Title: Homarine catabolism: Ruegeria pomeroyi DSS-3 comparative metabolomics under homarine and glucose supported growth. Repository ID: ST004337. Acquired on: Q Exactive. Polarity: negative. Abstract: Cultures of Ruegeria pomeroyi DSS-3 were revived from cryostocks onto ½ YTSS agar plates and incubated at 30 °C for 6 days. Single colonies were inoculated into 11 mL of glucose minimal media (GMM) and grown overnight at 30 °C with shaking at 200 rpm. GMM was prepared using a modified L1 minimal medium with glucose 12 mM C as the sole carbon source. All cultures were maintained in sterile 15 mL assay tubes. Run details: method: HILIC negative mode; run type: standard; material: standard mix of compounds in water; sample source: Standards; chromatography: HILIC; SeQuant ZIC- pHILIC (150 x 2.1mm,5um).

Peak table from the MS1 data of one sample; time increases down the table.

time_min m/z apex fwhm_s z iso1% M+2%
6.46 175.0618 1.7e5 14 - - -
6.47 102.0548 1.3e5 83 - - -
6.47 141.0004 9.2e4 26 - - -
6.47 188.0922 8.7e4 7 - - -
6.49 177.0775 1.6e5 11 - - -
6.49 85.9984 1.4e5 34 - - -
6.49 135.0302 7.6e4 27 - - -
6.50 110.0348 2.9e5 14 - - -
6.50 154.0864 1.2e5 12 - - -
6.52 66.0085 3.5e5 5 - - -
6.52 136.0506 3.3e5 15 - - -
6.52 118.0399 2.6e5 19 - - -
6.52 138.0662 2.4e5 14 - - -
6.52 131.0353 2.4e5 13 - - -
6.52 99.0189 2.2e5 17 - - -
6.52 124.0505 2.1e5 14 - - -
6.52 186.0778 1.9e5 13 - - -
6.52 111.0553 1.6e5 10 - - -
6.52 135.0666 1.4e5 17 - - -
6.52 189.0776 8.4e4 5 - - -
6.53 121.0509 3.2e5 7 - - -
6.53 84.0079 1.2e5 40 - - -
6.53 96.0080 1.2e5 8 - - -
6.58 227.2013 1.3e5 27 - - -
6.58 311.1684 8.8e4 7 - - -
6.60 292.1921 6.7e4 28 - - -
6.61 65.9973 2.5e5 5 - - -
6.61 129.0910 1.3e5 49 - - -
6.63 100.9286 7.8e4 9 - - -
6.64 138.0187 9.2e4 22 - - -
6.66 154.9464 1.4e5 25 - - -
6.67 194.9053 2.3e5 22 - - -
6.67 319.1035 1.2e5 15 - - -
6.67 61.0360 1.2e5 13 - - -
6.69 61.0164 1.4e5 11 - - -
6.69 101.0767 8.5e4 10 - - -
6.71 88.0028 1.3e5 15 - - -
6.72 72.0079 9.8e4 47 - - -
6.72 146.9650 8.1e4 6 - - -
6.72 74.9926 6.4e4 8 - - -
6.72 206.0466 6.2e4 13 - - -
6.74 121.0509 3.1e5 10 - - -
6.74 171.0668 3.0e5 4 - - -
6.74 149.0459 9.7e4 15 - - -
6.74 311.1687 7.7e4 17 - - -
6.75 147.0482 8.9e4 17 - - -
6.75 115.0057 6.1e4 11 - - -
6.79 213.0736 1.7e5 6 - - -
6.79 206.1626 6.1e4 10 - - -
6.79 188.9388 5.0e4 6 - - -
6.80 305.1243 1.9e5 26 - - -
6.80 226.8625 8.4e4 16 - - -
6.83 121.0396 7.5e4 9 - - -
6.83 117.0910 7.4e4 14 - - -
6.85 214.0812 1.4e5 14 - - -
6.85 164.0456 5.5e4 5 - - -
6.87 239.9873 9.4e4 9 - - -
6.88 146.0714 1.1e5 13 - - -
6.88 134.0713 6.0e4 6 - - -
6.90 112.0222 2.7e5 21 - - -
6.90 69.0082 8.9e4 11 - - -
6.90 96.0556 7.4e4 14 - - -
6.90 92.0493 5.6e4 11 - - -
6.91 176.9910 1.2e5 13 - - -
6.91 187.0618 5.9e4 6 - - -
6.93 82.0479 9.6e4 53 - - -
6.95 61.0010 2.7e5 5 - - -
6.95 333.0090 2.1e5 11 - - -
6.95 67.0289 7.2e4 7 - - -
6.95 171.1018 6.2e4 9 - - -
6.98 112.0148 6.1e4 17 - - -
6.99 311.0271 1.3e5 14 - - -
6.99 254.9350 9.9e4 13 - - -
6.99 350.0066 7.8e4 10 - - -
7.01 146.0237 6.1e4 7 - - -
7.01 325.1845 6.1e4 12 - - -
7.02 61.0006 3.2e5 43 - - -
7.02 211.9995 1.1e5 15 - - -
7.02 281.2486 9.3e4 42 - - -
7.02 63.9994 7.6e4 16 - - -
7.02 95.9749 5.6e4 6 - - -
7.04 112.9981 1.7e5 15 - - -
7.04 328.9752 1.1e5 19 - - -
7.04 115.0389 1.0e5 27 - - -
7.04 123.9010 7.4e4 52 - - -
7.06 100.9844 1.2e5 12 - - -
7.06 121.0396 6.3e4 8 - - -
7.07 123.9613 5.6e4 23 - - -
7.09 367.0040 1.5e5 13 - - -
7.09 117.0909 7.2e4 6 - - -
7.10 61.0169 2.0e5 16 - - -
7.10 91.0209 1.4e5 62 - - -
7.10 173.0061 1.0e5 14 - - -
7.10 226.8598 9.7e4 15 - - -
7.10 137.0345 9.1e4 14 - - -
7.10 96.0555 8.8e4 5 - - -
7.10 193.9887 8.7e4 11 - - -
7.12 159.0666 1.6e5 6 - - -
7.12 146.0713 8.9e4 7 - - -
7.12 90.0086 7.1e4 6 - - -
7.13 145.0510 4.1e5 4 - - -
7.13 171.0667 2.9e5 5 - - -
7.13 133.0508 2.3e5 5 - - -
7.13 131.0353 2.3e5 11 - - -
7.13 175.0618 1.5e5 11 - - -
7.13 173.0824 1.2e5 32 - - -
7.13 198.0780 1.2e5 13 - - -
7.13 134.0714 1.2e5 7 - - -
7.13 135.0665 7.6e4 5 - - -
7.13 204.0876 7.3e4 18 - - -
7.15 61.1154 2.5e5 11 - - -
7.15 102.7685 6.6e4 12 - - -
7.15 103.3103 5.1e4 18 - - -
7.18 103.0583 5.6e4 23 - - -
7.21 123.9186 4.2e4 5 - - -
7.22 61.0359 1.1e5 7 - - -
7.22 226.8573 7.7e4 16 - - -
7.22 61.0260 6.4e4 18 - - -
7.22 292.1921 6.3e4 10 - - -
7.22 238.1277 5.7e4 29 - - -
7.22 96.9836 5.0e4 8 - - -
7.24 157.0511 2.5e5 7 - - -
7.24 144.0557 1.1e5 20 - - -
7.24 115.0389 8.4e4 13 - - -
7.25 355.0640 1.4e5 14 - - -
7.27 121.0508 3.0e5 5 - - -
7.27 184.0443 1.1e5 13 - - -
7.27 79.9561 8.8e4 16 - - -
7.27 80.0106 8.7e4 36 - - -
7.27 102.0295 6.9e4 14 - - -
7.28 68.0130 4.1e5 5 - - -
7.28 120.0556 3.6e5 5 - - -
7.28 171.0667 2.9e5 6 - - -
7.28 148.0508 2.9e5 7 - - -
7.28 110.0348 2.9e5 5 - - -
7.28 133.0509 2.8e5 5 - - -
7.28 147.0666 2.7e5 4 - - -
7.28 65.9973 2.7e5 5 - - -
7.28 111.0552 2.7e5 5 - - -
7.28 66.0085 2.7e5 7 - - -
7.28 150.0664 2.6e5 5 - - -
7.28 131.0353 2.6e5 16 - - -
7.28 159.0668 2.2e5 6 - - -
7.28 124.0506 2.2e5 6 - - -
7.28 122.0349 2.2e5 5 - - -
7.28 95.0239 2.0e5 12 - - -
7.28 177.0774 1.9e5 14 - - -
7.28 162.0664 1.8e5 14 - - -
7.28 186.0778 1.7e5 16 - - -
7.28 108.0555 1.7e5 9 - - -
7.28 97.0395 1.6e5 8 - - -
7.28 125.0345 1.6e5 9 - - -
7.28 146.0715 1.5e5 5 - - -
7.28 173.0825 1.4e5 5 - - -
7.28 108.0192 1.3e5 14 - - -
7.28 198.0778 1.3e5 8 - - -
7.28 311.0920 1.2e5 11 - - -
7.28 161.0824 1.2e5 7 - - -
7.28 228.0543 1.2e5 16 - - -
7.28 150.0163 1.1e5 21 - - -
7.28 93.0082 1.1e5 21 - - -
7.28 96.0555 1.1e5 8 - - -
7.28 165.0773 9.6e4 22 - - -
7.28 162.0777 8.8e4 14 - - -
7.28 140.0455 6.5e4 5 - - -
7.28 164.0821 5.3e4 12 - - -
7.31 96.9589 4.0e5 18 - - -
7.31 129.0376 3.7e5 19 - - -
7.31 152.0014 2.4e5 17 - - -
7.31 61.0168 1.5e5 10 - - -
7.31 158.9337 4.6e4 6 - - -
7.33 118.9409 1.8e5 17 - - -
7.33 214.0812 1.5e5 32 - - -
7.33 349.1109 5.7e4 4 - - -
7.34 168.0328 2.6e5 16 - - -
7.34 302.0005 1.1e5 15 - - -
7.34 124.9704 5.6e4 12 - - -
7.34 112.0140 4.6e4 33 - - -
7.36 117.9275 6.6e4 13 - - -
7.36 231.0231 5.3e4 19 - - -
7.37 88.9868 7.4e4 18 - - -
7.37 329.1023 4.8e4 8 - - -
7.39 121.0508 3.4e5 7 - - -
7.39 289.0930 2.7e5 15 1 13 -
7.39 98.0235 2.4e5 51 - - -
7.39 135.0666 9.4e4 9 - - -
7.39 190.0728 7.0e4 7 - - -
7.39 107.0371 5.9e4 7 - - -
7.39 82.0479 5.9e4 18 - - -
7.39 119.0603 5.6e4 7 - - -
7.40 311.1687 5.3e4 57 - - -
7.40 94.0286 3.8e4 20 - - -
7.42 122.0348 1.8e5 7 - - -
7.42 74.0235 1.4e5 41 - - -
7.42 112.0392 5.9e4 5 - - -
7.42 135.0554 5.9e4 6 - - -
7.42 160.0619 3.6e4 7 - - -
7.44 105.0447 2.0e5 17 - - -
7.44 149.0461 1.3e5 16 - - -
7.44 133.0590 5.8e4 9 - - -
